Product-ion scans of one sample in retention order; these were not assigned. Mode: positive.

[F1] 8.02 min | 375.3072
mz = [69.0709, 83.0865, 157.1020, 209.1336, 223.1492, 235.1494, 249.1651, 250.1726, 251.1804, 375.3067]
relInt = [999, 214, 189, 189, 187, 194, 578, 450, 293, 434]

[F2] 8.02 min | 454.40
mz = [55.0553, 57.0709, 69.0709, 71.0865, 81.0708, 83.0865, 95.0864, 97.1021, 109.1021, 111.1177]
relInt = [443, 360, 999, 210, 290, 816, 304, 719, 173, 243]

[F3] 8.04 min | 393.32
mz = [57.0712, 64.0048, 69.0712, 81.0711, 83.0869, 95.0868, 157.1027, 249.1658, 375.3076, 393.3191]
relInt = [477, 453, 999, 518, 809, 471, 459, 599, 409, 460]

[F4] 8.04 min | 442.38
mz = [81.0712, 95.0869, 107.0870, 109.1026, 121.1026, 133.1026, 135.1183, 137.1339, 147.1183, 177.1656]
relInt = [437, 999, 482, 868, 724, 342, 442, 327, 327, 541]

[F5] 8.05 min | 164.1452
mz = [72.9377, 90.9481, 113.9639, 122.0713, 131.9742, 164.1433]
relInt = [117, 44, 436, 16, 104, 999]

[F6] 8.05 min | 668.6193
mz = [57.0708, 60.0455, 64.0281, 81.0709, 95.0866, 280.2647, 283.2650, 284.2682, 311.2966, 312.2988]
relInt = [69, 587, 77, 108, 88, 70, 999, 72, 949, 72]

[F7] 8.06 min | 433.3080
mz = [57.0709, 64.0661, 69.0708, 71.0865, 81.0710, 83.0868, 95.0863, 107.0865, 157.0114, 433.3105]
relInt = [34, 223, 31, 22, 33, 29, 65, 29, 113, 999]

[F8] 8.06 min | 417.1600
mz = [64.0099, 64.0129, 69.0710, 95.0867, 98.0975, 151.0763, 153.0557, 182.1554, 236.0119, 417.1595]
relInt = [17, 123, 17, 32, 231, 39, 38, 109, 46, 999]

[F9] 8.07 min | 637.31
mz = [283.2651, 311.2959, 473.2367, 485.2371, 503.2470, 531.2363, 549.2912, 559.2742, 560.2773, 587.2689]
relInt = [91, 97, 188, 82, 91, 61, 78, 999, 174, 201]

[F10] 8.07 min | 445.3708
mz = [57.0710, 69.0708, 71.0866, 81.0709, 83.0865, 95.0866, 107.0864, 109.1022, 133.1022, 135.1175]
relInt = [436, 702, 439, 747, 454, 999, 580, 668, 435, 419]

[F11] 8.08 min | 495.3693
mz = [67.0551, 69.0708, 71.0865, 81.0708, 89.0606, 95.0863, 107.0863, 109.1019, 133.0869, 495.3636]
relInt = [198, 185, 109, 222, 500, 114, 186, 251, 85, 999]

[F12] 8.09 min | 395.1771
mz = [57.0708, 63.9716, 69.0708, 98.0973, 182.1549, 311.1187, 312.1216]
relInt = [40, 33, 49, 999, 168, 560, 37]

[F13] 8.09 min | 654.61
mz = [60.0454, 67.0551, 69.0708, 81.0708, 95.0863, 109.1020, 121.1021, 165.0917, 280.2646, 298.2755]
relInt = [999, 101, 107, 159, 164, 83, 78, 263, 288, 137]

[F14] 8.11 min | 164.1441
mz = [72.9378, 81.0454, 90.9483, 113.9641, 122.0716, 131.9745, 135.1047, 164.1436]
relInt = [101, 13, 35, 371, 15, 83, 13, 999]

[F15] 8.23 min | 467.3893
mz = [57.0707, 67.0549, 69.0706, 81.0705, 95.0860, 107.0859, 109.1015, 121.1017, 123.1171, 137.1326]
relInt = [326, 323, 306, 779, 999, 313, 717, 317, 424, 744]

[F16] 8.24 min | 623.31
mz = [460.2208, 461.2292, 462.2365, 474.2384, 534.2549, 561.2885, 562.2901, 563.2929, 594.2778, 623.3145]
relInt = [57, 126, 161, 45, 137, 76, 999, 343, 102, 169]

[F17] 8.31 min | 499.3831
mz = [95.0868, 107.0869, 109.1025, 119.0869, 121.1025, 133.1026, 135.1181, 147.1182, 149.1340, 161.1341]
relInt = [912, 775, 719, 536, 999, 534, 813, 623, 585, 560]

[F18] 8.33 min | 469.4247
mz = [57.0706, 69.0705, 71.0861, 81.0703, 83.0860, 95.0858, 97.1015, 109.1014, 121.1012, 135.1168]
relInt = [886, 999, 664, 912, 911, 911, 883, 519, 598, 485]

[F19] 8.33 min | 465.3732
mz = [81.0704, 95.0859, 107.0859, 109.1015, 121.1012, 133.1011, 135.1169, 147.1166, 177.1638, 189.1634]
relInt = [402, 999, 561, 442, 784, 426, 366, 296, 342, 335]

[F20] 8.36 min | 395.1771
mz = [57.0709, 69.0709, 98.0973, 99.1006, 182.1549, 311.1188, 395.1773]
relInt = [41, 53, 999, 31, 166, 562, 31]

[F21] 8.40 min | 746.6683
mz = [57.0709, 60.0454, 74.0610, 81.0708, 89.0605, 95.0863, 282.2803, 300.2914, 328.2859, 710.6481]
relInt = [170, 866, 999, 215, 210, 302, 380, 246, 161, 276]

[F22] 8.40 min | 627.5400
mz = [57.0709, 69.0708, 81.0708, 83.0863, 95.0864, 149.0971, 164.0838, 165.0918, 203.1073, 205.1231]
relInt = [78, 112, 95, 76, 67, 52, 74, 999, 93, 160]

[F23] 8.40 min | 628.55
mz = [57.0708, 69.0708, 81.0707, 95.0862, 164.0839, 165.0918, 166.0952, 203.1075, 205.1236, 446.3770]
relInt = [66, 95, 75, 67, 174, 999, 91, 64, 163, 78]

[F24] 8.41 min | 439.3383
mz = [81.0709, 89.0608, 95.0866, 107.0867, 109.1022, 119.0866, 121.1024, 133.0867, 135.1176, 439.3429]
relInt = [59, 151, 134, 92, 120, 62, 103, 56, 70, 999]

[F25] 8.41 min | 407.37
mz = [63.9161, 69.0710, 81.0709, 95.0867, 107.0867, 109.1022, 121.1024, 123.1179, 149.1336, 407.3713]
relInt = [679, 424, 493, 999, 466, 719, 508, 403, 459, 455]

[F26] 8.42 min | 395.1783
mz = [57.0710, 64.0121, 69.0711, 89.0609, 98.0976, 182.1554, 311.1196, 312.1231]
relInt = [39, 32, 47, 31, 999, 159, 494, 35]

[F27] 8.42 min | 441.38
mz = [69.0711, 81.0710, 95.0867, 97.1023, 107.0867, 109.1023, 121.1022, 123.1180, 135.1179, 149.1336]
relInt = [289, 369, 863, 289, 530, 999, 478, 406, 368, 337]

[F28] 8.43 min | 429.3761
mz = [57.0711, 64.0075, 69.0712, 71.0866, 81.0714, 95.0867, 163.1129, 165.0926, 205.1241, 311.2976]
relInt = [199, 243, 108, 152, 124, 156, 135, 999, 139, 312]

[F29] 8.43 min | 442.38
mz = [69.0711, 81.0711, 95.0868, 97.1024, 107.0868, 109.1024, 121.1025, 123.1180, 135.1181, 149.1339]
relInt = [284, 424, 903, 302, 468, 999, 518, 389, 392, 308]

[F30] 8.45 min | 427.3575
mz = [81.0703, 95.0858, 107.0856, 109.1013, 121.1011, 123.1168, 135.1166, 147.1166, 149.1323, 191.1793]
relInt = [574, 919, 738, 937, 999, 543, 617, 663, 565, 461]

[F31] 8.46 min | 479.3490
mz = [57.0708, 71.0865, 81.0708, 89.0608, 95.0865, 109.1020, 173.1337, 311.2965, 312.2992, 479.3528]
relInt = [44, 17, 35, 39, 33, 15, 15, 216, 80, 999]

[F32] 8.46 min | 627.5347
mz = [57.0709, 63.9746, 69.0710, 81.0709, 83.0867, 89.0609, 95.0864, 165.0921, 203.1079, 205.1235]
relInt = [89, 164, 123, 127, 96, 78, 118, 999, 95, 166]

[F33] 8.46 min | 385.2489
mz = [57.0710, 71.0865, 102.0130, 118.9742, 160.9961, 273.1220, 274.1248, 385.2476]
relInt = [40, 35, 374, 70, 737, 999, 58, 270]

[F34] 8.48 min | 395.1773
mz = [57.0709, 69.0708, 81.0708, 89.0605, 98.0973, 182.1550, 311.1187, 312.1217]
relInt = [43, 45, 32, 37, 999, 170, 539, 32]

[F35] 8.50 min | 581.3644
mz = [63.9376, 63.9414, 417.2433, 418.2475, 447.2539, 448.2578]
relInt = [33, 39, 579, 73, 999, 124]

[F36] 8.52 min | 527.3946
mz = [57.0709, 81.0709, 89.0607, 90.0639, 133.0866, 527.3955]
relInt = [9, 8, 206, 7, 69, 999]

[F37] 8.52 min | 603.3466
mz = [64.0006, 64.0043, 81.0708, 93.0710, 95.0864, 97.1022, 121.1021, 573.3373, 574.3409, 603.3474]
relInt = [76, 110, 54, 28, 69, 20, 23, 349, 52, 999]

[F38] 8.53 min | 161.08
mz = [68.0507, 79.0303, 93.0460, 105.0711, 119.0867, 120.0570, 121.0649, 133.1021, 134.0727, 161.0839]
relInt = [121, 212, 254, 290, 274, 622, 518, 149, 186, 999]

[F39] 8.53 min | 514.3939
mz = [57.0711, 69.0711, 83.0867, 95.0869, 157.1023, 249.1661, 250.1730, 251.1815, 375.3079, 376.3135]
relInt = [192, 868, 223, 145, 198, 499, 231, 328, 999, 193]

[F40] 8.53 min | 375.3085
mz = [57.0711, 69.0711, 83.0868, 157.1025, 209.1342, 235.1504, 249.1659, 250.1733, 251.1813, 375.3076]
relInt = [170, 999, 257, 260, 160, 156, 427, 323, 194, 265]

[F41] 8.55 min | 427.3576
mz = [55.0549, 57.0706, 64.0410, 69.0705, 81.0704, 83.0860, 95.0859, 97.1015, 109.1014, 121.1012]
relInt = [279, 166, 103, 410, 163, 999, 170, 148, 142, 96]

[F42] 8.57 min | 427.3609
mz = [55.0553, 57.0709, 69.0709, 71.0865, 81.0708, 83.0865, 95.0865, 97.0658, 97.1021, 165.0920]
relInt = [302, 201, 408, 134, 193, 999, 146, 105, 137, 199]

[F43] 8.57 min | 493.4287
mz = [55.0553, 57.0710, 67.0552, 69.0709, 71.0865, 81.0708, 83.0865, 95.0864, 97.1021, 109.1022]
relInt = [481, 474, 364, 999, 314, 659, 859, 744, 694, 407]

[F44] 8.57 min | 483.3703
mz = [57.0710, 69.0709, 81.0707, 89.0607, 95.0865, 107.0863, 109.1021, 121.1022, 133.0867, 483.3686]
relInt = [55, 46, 67, 282, 76, 50, 63, 46, 90, 999]

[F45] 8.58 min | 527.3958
mz = [57.0706, 71.0865, 89.0604, 90.0639, 95.0865, 107.0864, 133.0863, 243.1223, 467.3477, 527.3936]
relInt = [15, 10, 244, 9, 10, 9, 94, 11, 9, 999]

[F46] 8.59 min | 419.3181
mz = [57.0709, 71.0865, 74.0023, 85.1021, 95.0868, 149.0240, 153.0556, 153.8813, 233.2610, 294.2713]
relInt = [640, 999, 50, 665, 49, 743, 95, 49, 49, 59]

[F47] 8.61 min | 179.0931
mz = [56.0139, 68.0501, 95.0609, 97.0401, 110.0720, 136.0869, 137.0824, 161.0827, 161.1325, 179.0934]
relInt = [180, 58, 288, 120, 70, 76, 999, 73, 51, 133]

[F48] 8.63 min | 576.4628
mz = [57.0706, 72.0821, 89.0605, 95.0860, 105.0701, 107.0862, 131.9990, 136.9037, 147.1176, 271.7661]
relInt = [455, 459, 933, 970, 491, 999, 427, 415, 451, 438]

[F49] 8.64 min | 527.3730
mz = [57.0707, 71.0862, 87.0449, 89.0604, 90.0638, 95.0863, 107.0861, 133.0862, 271.1323]
relInt = [49, 53, 45, 999, 34, 43, 32, 301, 91]

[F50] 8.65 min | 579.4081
mz = [64.0351, 64.0388, 143.0867, 145.1025, 157.1026, 159.1181, 217.1608, 239.1429, 519.3864, 520.3867]
relInt = [122, 414, 150, 83, 146, 138, 293, 84, 999, 134]

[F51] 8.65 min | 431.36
mz = [57.0712, 69.0712, 71.0868, 95.0869, 151.0769, 165.0925, 167.0719, 193.0874, 311.2970, 312.3017]
relInt = [403, 202, 274, 162, 356, 429, 999, 160, 496, 215]

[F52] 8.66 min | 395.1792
mz = [57.0711, 69.0711, 81.0709, 95.0870, 98.0976, 133.1023, 145.1024, 159.1183, 182.1554, 311.1198]
relInt = [65, 52, 64, 46, 999, 48, 44, 43, 137, 489]

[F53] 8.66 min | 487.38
mz = [57.0711, 69.0711, 81.0711, 83.0868, 127.1129, 149.0974, 164.0846, 165.0925, 203.1085, 205.1242]
relInt = [129, 99, 58, 72, 63, 54, 139, 999, 109, 144]

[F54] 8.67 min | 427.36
mz = [57.0710, 69.0709, 71.0866, 81.0710, 95.0866, 109.1023, 135.1177, 137.0607, 165.0921, 427.3585]
relInt = [438, 577, 429, 799, 814, 574, 592, 999, 632, 617]

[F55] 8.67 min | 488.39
mz = [57.0710, 69.0710, 83.0866, 127.1128, 164.0844, 165.0922, 166.0955, 177.0922, 203.1081, 205.1238]
relInt = [154, 72, 50, 77, 283, 999, 99, 43, 58, 129]

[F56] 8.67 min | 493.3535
mz = [57.0710, 67.0554, 69.0710, 71.0868, 81.0708, 109.1021, 127.1127, 327.2548]
relInt = [999, 91, 33, 41, 38, 227, 692, 190]

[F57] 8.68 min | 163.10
mz = [54.0349, 81.0458, 95.0614, 107.0866, 121.0650, 121.0769, 122.0724, 136.0880, 140.0830, 163.0991]
relInt = [786, 619, 118, 92, 102, 79, 982, 433, 73, 999]

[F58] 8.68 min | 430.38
mz = [57.0710, 69.0710, 71.0866, 81.0710, 85.1023, 95.0866, 109.1022, 165.0922, 175.1129, 311.2967]
relInt = [779, 864, 703, 689, 512, 999, 539, 521, 750, 524]

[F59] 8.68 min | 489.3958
mz = [57.0710, 69.0710, 109.1023, 127.1128, 164.0844, 165.0922, 166.0955, 205.1241, 206.1268, 377.3244]
relInt = [125, 74, 41, 71, 386, 999, 225, 117, 48, 36]

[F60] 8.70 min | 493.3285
mz = [57.0708, 64.0098, 69.0707, 81.0707, 95.0864, 109.1018, 127.1120, 433.3096, 434.3125]
relInt = [168, 158, 113, 47, 46, 38, 104, 999, 149]

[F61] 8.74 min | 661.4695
mz = [64.0733, 67.0552, 95.0862, 109.1021, 173.1183, 195.1010, 405.2270, 467.3746, 489.3595, 661.4753]
relInt = [405, 438, 243, 999, 221, 389, 733, 203, 737, 603]

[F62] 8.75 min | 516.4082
mz = [57.0709, 67.0552, 69.0710, 81.0711, 93.0711, 95.0867, 105.0713, 107.0862, 109.1025, 159.1180]
relInt = [234, 253, 340, 999, 663, 351, 253, 253, 228, 350]

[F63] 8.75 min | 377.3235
mz = [57.0711, 69.0711, 81.0711, 83.0868, 89.0611, 95.0870, 107.0870, 157.1026, 159.1182, 377.3243]
relInt = [397, 999, 243, 288, 224, 138, 134, 723, 526, 370]

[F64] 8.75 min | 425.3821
mz = [55.0554, 57.0712, 63.9273, 69.0712, 81.0712, 83.0868, 95.0868, 109.1025, 121.1023, 135.1179]
relInt = [354, 232, 262, 499, 220, 999, 355, 303, 200, 251]

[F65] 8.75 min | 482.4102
mz = [57.0712, 69.0709, 71.0866, 81.0711, 89.0610, 95.0867, 109.1024, 121.1025, 133.0872, 135.1181]
relInt = [112, 90, 67, 91, 999, 113, 71, 88, 302, 79]

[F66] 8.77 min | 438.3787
mz = [57.0711, 69.0711, 71.0869, 81.0711, 83.0869, 85.1025, 89.0610, 95.0869, 121.1026, 133.0872]
relInt = [111, 31, 89, 49, 34, 34, 999, 53, 39, 422]

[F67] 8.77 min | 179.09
mz = [56.0144, 68.0506, 95.0616, 96.0570, 97.0410, 110.0727, 120.0566, 136.0880, 137.0835, 161.0836]
relInt = [134, 39, 257, 34, 96, 49, 43, 53, 999, 37]

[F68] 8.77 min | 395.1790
mz = [69.0708, 81.0708, 89.0605, 98.0972, 182.1547, 311.1185, 312.1217]
relInt = [35, 30, 52, 999, 183, 528, 39]

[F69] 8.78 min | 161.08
mz = [68.0503, 79.0299, 93.0455, 105.0707, 119.0861, 120.0563, 121.0643, 133.1020, 134.0720, 161.0830]
relInt = [135, 178, 254, 233, 200, 679, 519, 109, 219, 999]

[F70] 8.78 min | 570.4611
mz = [57.0709, 71.0862, 85.1019, 87.0448, 89.0605, 95.0861, 133.0864]
relInt = [45, 34, 41, 35, 999, 31, 360]

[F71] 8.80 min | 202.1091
mz = [79.0296, 93.0452, 120.0560, 134.0712, 145.1010, 159.1174, 161.0824, 162.0873, 179.0929, 202.1086]
relInt = [47, 58, 147, 45, 97, 71, 999, 44, 54, 103]

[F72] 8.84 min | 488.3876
mz = [136.0882, 164.0832, 165.0910, 166.0944, 205.1225, 428.3639]
relInt = [42, 461, 999, 72, 113, 43]

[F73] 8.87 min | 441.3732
mz = [64.0408, 81.0704, 95.0861, 97.1017, 107.0859, 109.1016, 121.1015, 123.1170, 135.1170, 149.1328]
relInt = [426, 416, 829, 308, 635, 999, 604, 425, 469, 321]

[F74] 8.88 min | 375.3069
mz = [57.0709, 69.0708, 83.0864, 157.1017, 209.1333, 235.1492, 249.1650, 250.1727, 251.1803, 375.3065]
relInt = [186, 999, 231, 190, 197, 203, 544, 385, 245, 449]

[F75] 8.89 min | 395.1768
mz = [57.0708, 63.9587, 69.0707, 96.0811, 98.0971, 182.1545, 311.1182, 312.1206]
relInt = [33, 38, 44, 32, 999, 173, 564, 37]

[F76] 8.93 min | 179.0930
mz = [56.0139, 68.0501, 95.0609, 97.0400, 110.0719, 120.0558, 136.0872, 137.0823, 161.0814, 179.0933]
relInt = [167, 48, 244, 120, 52, 44, 75, 999, 45, 105]

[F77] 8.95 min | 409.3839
mz = [69.0706, 81.0704, 95.0860, 109.1014, 121.1013, 123.1169, 135.1168, 149.1322, 163.1485, 203.1793]
relInt = [528, 796, 999, 929, 512, 504, 566, 479, 503, 595]

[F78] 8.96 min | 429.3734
mz = [57.0706, 69.0706, 71.0862, 81.0704, 85.1017, 95.0859, 149.0960, 163.1118, 165.0911, 175.1118]
relInt = [258, 184, 223, 140, 139, 186, 138, 162, 999, 135]

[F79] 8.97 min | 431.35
mz = [57.0710, 69.0710, 71.0866, 85.1022, 95.0866, 151.0764, 164.0843, 165.0921, 166.0954, 167.0713]
relInt = [363, 185, 268, 170, 179, 261, 251, 999, 261, 691]

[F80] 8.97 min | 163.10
mz = [54.0349, 80.0379, 81.0458, 95.0614, 121.0648, 121.0773, 122.0723, 123.0797, 136.0879, 163.0989]
relInt = [946, 73, 615, 124, 96, 70, 999, 71, 565, 977]

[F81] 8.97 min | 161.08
mz = [68.0505, 79.0301, 93.0458, 105.0710, 119.0866, 120.0566, 121.0646, 133.0647, 134.0724, 161.0834]
relInt = [116, 198, 257, 132, 126, 589, 500, 84, 172, 999]

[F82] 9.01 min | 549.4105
mz = [81.0706, 93.0705, 95.0861, 105.0705, 107.0860, 119.0860, 121.1016, 131.0858, 133.1015, 145.1015]
relInt = [521, 692, 391, 638, 656, 999, 746, 451, 429, 876]

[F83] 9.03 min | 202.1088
mz = [68.0499, 79.0294, 93.0451, 120.0557, 134.0712, 145.1012, 161.0821, 162.0876, 179.0926, 202.1088]
relInt = [33, 44, 43, 163, 33, 33, 999, 36, 64, 112]

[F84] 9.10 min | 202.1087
mz = [79.0295, 93.0454, 120.0558, 121.0639, 134.0712, 145.1009, 161.0820, 179.0924, 202.1087]
relInt = [41, 52, 127, 39, 38, 51, 999, 48, 132]

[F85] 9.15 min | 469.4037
mz = [81.0703, 83.0859, 95.0859, 97.1016, 107.0858, 109.1014, 121.1013, 123.1169, 125.0963, 135.1167]
relInt = [524, 403, 910, 697, 517, 999, 614, 465, 390, 524]

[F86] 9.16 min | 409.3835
mz = [81.0703, 95.0859, 107.0858, 109.1015, 121.1015, 123.1169, 135.1167, 137.1325, 149.1324, 163.1482]
relInt = [635, 937, 464, 999, 522, 622, 575, 518, 484, 359]

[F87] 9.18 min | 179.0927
mz = [56.0138, 68.0499, 95.0606, 97.0400, 110.0712, 136.0867, 137.0820, 138.1021, 162.1026, 179.0931]
relInt = [270, 55, 296, 170, 92, 120, 999, 73, 56, 141]

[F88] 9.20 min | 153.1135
mz = [70.0659, 85.0766, 95.0608, 109.0762, 110.0716, 111.0802, 111.0919, 112.0873, 136.0869, 153.1133]
relInt = [166, 131, 309, 113, 174, 150, 353, 818, 595, 999]

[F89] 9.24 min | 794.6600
mz = [81.0705, 93.0701, 95.0858, 101.0712, 107.0858, 109.1022, 426.9136, 509.3822, 718.8471, 794.6567]
relInt = [23, 13, 19, 14, 17, 15, 10, 17, 10, 999]

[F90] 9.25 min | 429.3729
mz = [57.0705, 71.0861, 95.0858, 149.0959, 163.1115, 164.0831, 165.0908, 177.0907, 191.1062, 205.1221]
relInt = [160, 123, 77, 95, 141, 81, 999, 107, 124, 131]

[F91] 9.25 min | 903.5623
mz = [493.2617, 503.2434, 504.2485, 521.2545, 537.2494, 538.2564, 539.2617, 547.2331, 565.2440, 566.2466]
relInt = [147, 744, 148, 415, 808, 999, 117, 227, 697, 150]

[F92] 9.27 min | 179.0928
mz = [56.0138, 68.0500, 95.0607, 97.0400, 110.0712, 136.0874, 137.0821, 138.1024, 162.1026, 179.0930]
relInt = [248, 72, 279, 166, 72, 85, 999, 73, 56, 163]

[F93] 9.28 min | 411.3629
mz = [69.0704, 81.0702, 83.0861, 95.0858, 97.0651, 109.0650, 109.1015, 121.1014, 149.1327, 163.1481]
relInt = [297, 314, 247, 300, 882, 999, 349, 182, 288, 937]

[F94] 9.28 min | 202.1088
mz = [64.0720, 79.0296, 93.0451, 120.0557, 121.0637, 134.0715, 161.0821, 162.0865, 179.0932, 202.1085]
relInt = [49, 50, 60, 183, 46, 40, 999, 51, 58, 147]

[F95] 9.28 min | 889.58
mz = [504.2483, 515.2433, 516.2476, 531.2393, 532.2424, 533.2457, 550.2532, 559.2337, 560.2372, 592.2634]
relInt = [340, 245, 309, 597, 999, 290, 268, 277, 507, 329]

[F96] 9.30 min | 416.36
mz = [57.0706, 71.0861, 149.0963, 150.0676, 151.0754, 152.0795, 177.0910, 191.1066, 205.1221, 416.3648]
relInt = [63, 48, 44, 432, 999, 87, 117, 329, 47, 108]

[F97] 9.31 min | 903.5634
mz = [465.2288, 493.2624, 503.2444, 504.2482, 521.2549, 537.2500, 538.2573, 547.2338, 565.2448, 566.2488]
relInt = [154, 155, 772, 192, 403, 785, 999, 230, 703, 175]

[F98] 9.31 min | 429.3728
mz = [57.0706, 71.0862, 95.0859, 149.0962, 163.1120, 164.0830, 165.0911, 177.0914, 191.1070, 205.1227]
relInt = [170, 143, 72, 112, 131, 111, 999, 114, 124, 129]

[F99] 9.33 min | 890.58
mz = [504.2481, 516.2479, 517.2513, 531.2402, 532.2430, 533.2462, 551.2573, 560.2380, 561.2413, 593.2670]
relInt = [344, 372, 337, 332, 999, 992, 317, 464, 540, 318]

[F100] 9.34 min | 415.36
mz = [57.0707, 71.0862, 135.0805, 150.0677, 151.0755, 152.0829, 177.0911, 191.1067, 205.1225]
relInt = [59, 43, 32, 147, 999, 44, 193, 227, 78]

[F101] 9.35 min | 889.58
mz = [486.2392, 504.2474, 516.2472, 531.2390, 532.2422, 533.2453, 550.2530, 559.2336, 560.2371, 592.2635]
relInt = [232, 342, 357, 570, 999, 287, 268, 282, 518, 307]

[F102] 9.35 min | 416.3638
mz = [150.0677, 151.0755, 152.0825, 164.0832, 177.0911, 191.1068, 416.3654]
relInt = [243, 999, 99, 36, 93, 256, 76]

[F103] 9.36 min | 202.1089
mz = [79.0297, 93.0450, 120.0559, 134.0716, 145.1009, 161.0823, 162.0878, 175.0977, 179.0928, 202.1097]
relInt = [55, 71, 169, 47, 31, 999, 46, 32, 52, 116]

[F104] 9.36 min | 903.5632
mz = [503.2452, 504.2493, 521.2562, 537.2504, 538.2576, 539.2619, 547.2349, 565.2453, 566.2492, 607.2551]
relInt = [800, 195, 395, 691, 999, 157, 281, 759, 208, 172]

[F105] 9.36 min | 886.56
mz = [485.2342, 503.2448, 515.2449, 521.2594, 531.2397, 547.2341, 549.2502, 559.2344, 591.2606, 609.2710]
relInt = [235, 377, 330, 118, 999, 109, 251, 524, 324, 127]

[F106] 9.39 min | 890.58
mz = [504.2483, 505.2516, 516.2476, 517.2515, 531.2400, 532.2431, 533.2461, 560.2379, 561.2408, 593.2665]
relInt = [370, 311, 393, 313, 362, 999, 957, 511, 531, 319]

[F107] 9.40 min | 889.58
mz = [486.2408, 504.2488, 516.2486, 531.2402, 532.2433, 533.2466, 550.2543, 559.2347, 560.2383, 592.2646]
relInt = [235, 348, 345, 580, 999, 295, 278, 261, 531, 301]

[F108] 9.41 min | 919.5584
mz = [69.0706, 503.2512, 517.2276, 535.2366, 547.2362, 548.2453, 563.2292, 579.2609, 607.2573, 641.2643]
relInt = [318, 617, 357, 416, 999, 303, 480, 402, 689, 454]

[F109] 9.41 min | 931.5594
mz = [501.2308, 503.2498, 519.2432, 531.2407, 547.2355, 548.2392, 565.2480, 575.2303, 607.2552, 635.2529]
relInt = [215, 233, 171, 291, 999, 178, 154, 412, 379, 243]

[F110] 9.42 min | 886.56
mz = [485.2340, 503.2445, 515.2445, 521.2600, 531.2394, 547.2336, 549.2499, 559.2341, 591.2603, 609.2708]
relInt = [231, 396, 322, 118, 999, 148, 246, 516, 338, 138]

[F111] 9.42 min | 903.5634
mz = [491.2029, 503.2459, 519.2400, 521.2575, 537.2513, 538.2574, 547.2344, 565.2449, 566.2490, 607.2551]
relInt = [223, 856, 305, 374, 779, 879, 397, 999, 319, 247]

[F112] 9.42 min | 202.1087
mz = [79.0296, 93.0453, 120.0559, 121.0642, 134.0712, 161.0822, 162.0867, 179.0930, 202.1090]
relInt = [55, 49, 151, 48, 47, 999, 47, 51, 111]

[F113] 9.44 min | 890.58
mz = [504.2481, 505.2519, 516.2476, 517.2509, 531.2397, 532.2429, 533.2458, 560.2374, 561.2408, 593.2665]
relInt = [385, 302, 364, 312, 376, 999, 957, 517, 519, 331]

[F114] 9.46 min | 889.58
mz = [486.2395, 504.2489, 516.2486, 531.2401, 532.2432, 533.2466, 550.2538, 559.2345, 560.2382, 592.2647]
relInt = [265, 343, 349, 577, 999, 318, 263, 277, 536, 323]

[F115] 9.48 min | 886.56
mz = [485.2335, 503.2442, 515.2444, 521.2599, 531.2393, 547.2335, 549.2496, 559.2339, 591.2600, 609.2707]
relInt = [218, 393, 318, 123, 999, 172, 258, 527, 321, 118]

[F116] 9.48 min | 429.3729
mz = [57.0706, 71.0861, 85.1016, 149.0960, 163.1117, 165.0910, 177.0909, 191.1067, 205.1222, 219.1381]
relInt = [190, 139, 75, 101, 161, 999, 117, 138, 135, 61]

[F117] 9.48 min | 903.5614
mz = [491.2039, 503.2468, 519.2398, 521.2551, 537.2506, 538.2578, 547.2326, 565.2442, 566.2500, 607.2530]
relInt = [210, 706, 327, 336, 737, 719, 407, 999, 286, 314]

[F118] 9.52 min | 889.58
mz = [486.2382, 504.2470, 516.2471, 531.2390, 532.2422, 533.2456, 550.2529, 559.2338, 560.2371, 592.2629]
relInt = [227, 376, 345, 545, 999, 284, 287, 291, 523, 304]

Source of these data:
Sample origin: Euphorbiaceae
Mass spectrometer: Q-Exactive Plus
Study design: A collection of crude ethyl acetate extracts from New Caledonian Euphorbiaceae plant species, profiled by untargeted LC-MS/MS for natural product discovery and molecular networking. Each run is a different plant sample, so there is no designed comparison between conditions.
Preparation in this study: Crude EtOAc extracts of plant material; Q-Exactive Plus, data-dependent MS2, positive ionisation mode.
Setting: New Caledonia
Material: plant crude extract
Method: Q-Exactive Plus, ddMS2, positive mode
Extract: ethyl acetate
Study: New Caledonian Euphorbiaceae part1
Accession: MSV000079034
